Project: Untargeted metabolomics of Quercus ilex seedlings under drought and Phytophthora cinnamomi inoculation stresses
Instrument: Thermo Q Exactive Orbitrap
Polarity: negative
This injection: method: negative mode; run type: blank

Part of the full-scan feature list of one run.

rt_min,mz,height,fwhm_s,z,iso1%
11.01,92.0069,1.5e5,13,-,-
11.04,659.5490,3.0e5,2,-,-
11.04,505.3321,2.8e5,2,-,-
11.04,299.2585,2.7e5,2,-,-
11.04,669.5777,2.5e6,2,1,39
11.04,737.5649,2.0e6,2,1,43
11.04,755.5233,1.3e6,2,1,54
11.04,573.3195,1.7e5,2,-,-
11.05,128.9495,8.8e5,144,-,-
11.05,328.9030,8.1e5,47,-,-
11.05,355.1575,7.2e5,3,-,-
11.05,146.9233,3.6e5,16,-,-
11.05,396.8900,5.7e5,136,-,-
11.05,330.8985,3.6e5,4,-,-
11.05,248.9730,2.7e5,36,-,-
11.05,212.9788,1.6e5,9,-,-
11.05,323.2198,1.5e5,2,-,-
11.06,384.1602,2.6e5,3,-,-
11.06,174.9634,1.5e5,2,-,-
11.07,102.9318,1.1e6,107,-,-
11.07,248.9721,3.0e5,42,-,-
11.08,381.2309,1.8e6,3,1,18
11.08,113.5538,6.9e5,2,-,-
11.08,449.2185,2.0e5,3,-,-
11.10,379.2682,1.7e5,17,-,-
11.10,122.0243,1.5e5,37,-,-
11.10,459.3263,1.0e6,2,1,40
11.10,381.1732,3.0e5,2,-,-
11.10,573.3191,2.2e5,2,-,-
11.10,174.9627,1.7e5,12,-,-
11.12,131.9473,2.1e5,40,-,-
11.12,532.8653,1.5e5,27,-,-
11.12,174.9634,1.7e5,13,-,-
11.12,117.0192,1.6e5,14,-,-
11.13,116.9207,7.2e5,154,-,-
11.13,113.5547,8.1e5,5,-,-
11.13,112.4196,8.0e5,1,-,-
11.13,112.9721,3.1e5,2,-,-
11.13,612.5926,2.8e5,2,-,-
11.13,113.0114,1.7e5,10,-,-
11.14,163.8970,1.5e5,14,-,-
11.15,129.0191,1.5e5,7,-,-
11.16,417.2099,5.1e5,13,1,30
11.16,112.9896,2.5e6,43,-,-
11.16,131.9441,1.8e6,3,-,-
11.16,96.9727,2.1e5,6,-,-
11.17,425.2573,8.2e5,3,1,23
11.17,769.8302,1.5e5,3,-,-
11.18,721.8622,2.3e5,5,-,-
11.18,131.9440,1.7e6,2,-,-
11.18,113.5560,7.4e5,2,-,-
11.18,145.9233,7.3e5,125,-,-
11.18,113.5577,2.0e5,3,-,-
11.18,493.2446,1.5e5,3,-,-
11.19,334.9064,2.9e5,64,-,-
11.19,112.4203,7.2e5,3,-,-
11.19,146.9233,3.6e5,7,-,-
11.19,234.9483,1.5e5,29,-,-
11.20,113.5541,6.4e5,1,-,-
11.21,606.8490,1.6e5,13,-,-
11.21,789.8503,1.6e5,2,-,-
11.22,433.3327,2.0e5,3,-,-
11.22,402.8945,1.6e5,52,-,-
11.23,687.8684,1.7e5,6,-,-
11.23,113.5550,6.8e5,3,-,-
11.23,392.2912,4.0e5,15,-,-
11.23,112.9981,1.8e5,3,-,-
11.24,701.5562,4.6e5,2,1,69
11.24,469.2831,3.6e5,3,-,-
11.24,640.6237,2.4e5,2,-,-
11.24,459.2753,1.7e5,18,-,-
11.25,445.2076,3.4e5,14,-,-
11.25,157.0115,1.9e5,20,-,-
11.25,113.0114,1.6e5,11,-,-
11.25,701.8425,1.6e5,18,-,-
11.25,391.2879,1.4e6,20,-,-
11.25,112.9717,2.2e5,4,-,-
11.26,112.4209,5.9e5,3,-,-
11.26,113.5536,5.2e5,2,-,-
11.26,474.2102,2.8e5,9,-,-
11.26,714.8419,1.7e5,4,-,-
11.27,634.8894,2.7e5,55,-,-
11.27,522.9136,2.0e5,110,-,-
11.27,173.9092,1.5e5,5,-,-
11.28,687.8693,1.7e5,2,-,-
11.29,466.8721,1.6e5,36,-,-
11.29,732.8273,1.6e5,9,-,-
11.29,734.8273,1.6e5,25,-,-
11.29,583.8831,3.4e5,117,1,27
11.30,667.8490,1.7e5,5,-,-
11.30,472.8683,2.0e5,25,-,-
11.30,341.2689,1.9e5,2,-,-
11.31,112.9820,2.3e6,2,-,-
11.31,513.3090,1.5e5,4,-,-
11.31,459.3263,5.7e5,2,1,33
11.31,159.9467,5.0e5,74,-,-
11.31,113.0243,4.4e5,6,-,-
11.31,174.9635,1.8e5,4,-,-
11.32,78.9589,2.3e6,35,-,-
11.32,143.9517,2.2e5,17,-,-
